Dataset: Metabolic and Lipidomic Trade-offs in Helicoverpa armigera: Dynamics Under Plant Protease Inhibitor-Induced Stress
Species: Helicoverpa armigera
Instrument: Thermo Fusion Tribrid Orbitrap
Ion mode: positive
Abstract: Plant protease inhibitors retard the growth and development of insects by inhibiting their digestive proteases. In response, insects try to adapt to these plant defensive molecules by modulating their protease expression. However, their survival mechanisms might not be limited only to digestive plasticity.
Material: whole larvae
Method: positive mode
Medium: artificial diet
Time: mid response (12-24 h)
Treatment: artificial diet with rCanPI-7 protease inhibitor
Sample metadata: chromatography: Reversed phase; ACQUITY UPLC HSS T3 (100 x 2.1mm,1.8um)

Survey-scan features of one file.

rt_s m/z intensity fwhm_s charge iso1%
647 602.484 4.9e5 9 - -
647 540.556 4.8e5 9 - -
647 555.498 4.6e5 17 - -
647 782.661 4.6e5 12 - -
647 463.147 4.0e5 33 - -
647 589.482 3.7e5 19 - -
649 700.572 9.2e5 12 - -
649 573.449 8.8e5 9 - -
649 691.576 6.3e5 12 1 56
649 673.529 4.9e5 16 - -
649 762.528 4.5e5 14 - -
649 962.764 4.1e5 16 - -
649 667.563 3.6e5 16 - -
649 333.300 2.4e5 14 - -
651 608.525 1.1e6 10 1 48
651 603.496 7.5e5 10 1 54
651 792.574 7.0e5 12 - -
651 559.472 5.6e5 11 - -
651 691.540 4.4e5 12 - -
651 544.457 4.1e5 9 - -
652 598.542 6.9e5 19 1 53
652 760.487 6.4e5 7 - -
652 958.734 4.0e5 12 - -
652 810.526 3.3e5 10 - -
652 504.478 3.2e5 11 - -
652 718.578 2.0e5 10 - -
652 319.284 1.8e5 10 - -
654 693.577 5.5e5 12 - -
654 717.557 4.4e5 21 - -
654 427.251 3.6e5 9 - -
656 804.612 1.1e6 9 - -
656 610.541 7.0e5 12 - -
656 593.514 6.6e5 10 - -
656 580.493 5.6e5 12 - -
656 584.525 3.5e5 12 - -
656 944.755 3.3e5 12 - -
656 567.499 2.8e5 12 - -
656 604.370 2.5e5 9 - -
659 754.535 4.8e5 16 - -
661 663.544 1.0e6 12 - -
661 746.550 5.6e5 10 - -
661 556.530 3.0e5 21 - -
663 429.373 5.4e5 21 - -
665 752.411 8.6e5 7 - -
665 576.498 5.5e5 22 - -
665 203.085 5.1e5 14 - -
665 464.144 4.3e5 33 - -
666 704.523 7.8e5 19 - -
668 202.078 9.2e5 14 - -
670 519.496 8.0e5 14 - -
670 554.514 4.7e5 15 - -
671 445.368 3.7e5 22 - -
673 1175.863 9.4e5 15 - -
673 882.608 9.1e5 29 - -
673 536.504 7.8e5 15 - -
673 1161.350 7.3e5 19 2 156
673 1199.360 6.3e5 19 - -
673 708.577 6.1e5 13 - -
673 548.504 5.1e5 12 - -
673 424.451 4.7e5 13 - -
675 705.555 1.2e6 19 1 58
675 1172.842 5.2e5 10 - -
675 739.509 3.9e5 17 - -
675 1164.827 3.2e5 14 - -
676 463.146 4.9e5 19 - -
676 565.482 4.3e5 17 - -
676 309.242 3.2e5 15 - -
676 490.416 2.8e5 27 - -
678 700.528 1.1e6 14 1 53
678 1187.867 1.1e6 14 2 74
678 784.677 6.7e5 9 - -
680 1185.349 8.8e5 15 2 116
680 813.609 6.6e5 15 - -
680 1198.356 5.7e5 14 2 190
680 1173.344 4.6e5 12 - -
680 781.056 3.6e5 7 - -
682 793.558 1.0e6 17 2 99
682 791.144 8.9e5 24 - -
682 778.110 8.0e5 29 - -
682 598.541 6.9e5 17 - -
682 874.556 6.8e5 15 - -
682 584.525 4.1e5 12 - -
682 792.157 4.0e5 19 - -
682 764.804 3.1e5 10 - -
682 592.502 2.1e5 15 - -
683 612.593 8.8e5 12 1 58
683 738.590 6.7e5 14 1 69
683 692.522 4.3e5 12 - -
683 595.513 3.4e5 14 - -
683 585.529 2.8e5 9 - -
685 822.539 6.7e5 12 - -
685 702.544 4.7e5 12 - -
685 745.602 4.7e5 15 - -
687 790.559 8.7e5 14 - -
687 556.530 7.4e5 12 1 59
687 832.582 6.2e5 15 1 54
687 502.425 5.2e5 14 - -
687 785.655 3.7e5 9 - -
687 429.373 2.7e5 10 - -
687 587.465 2.6e5 10 - -
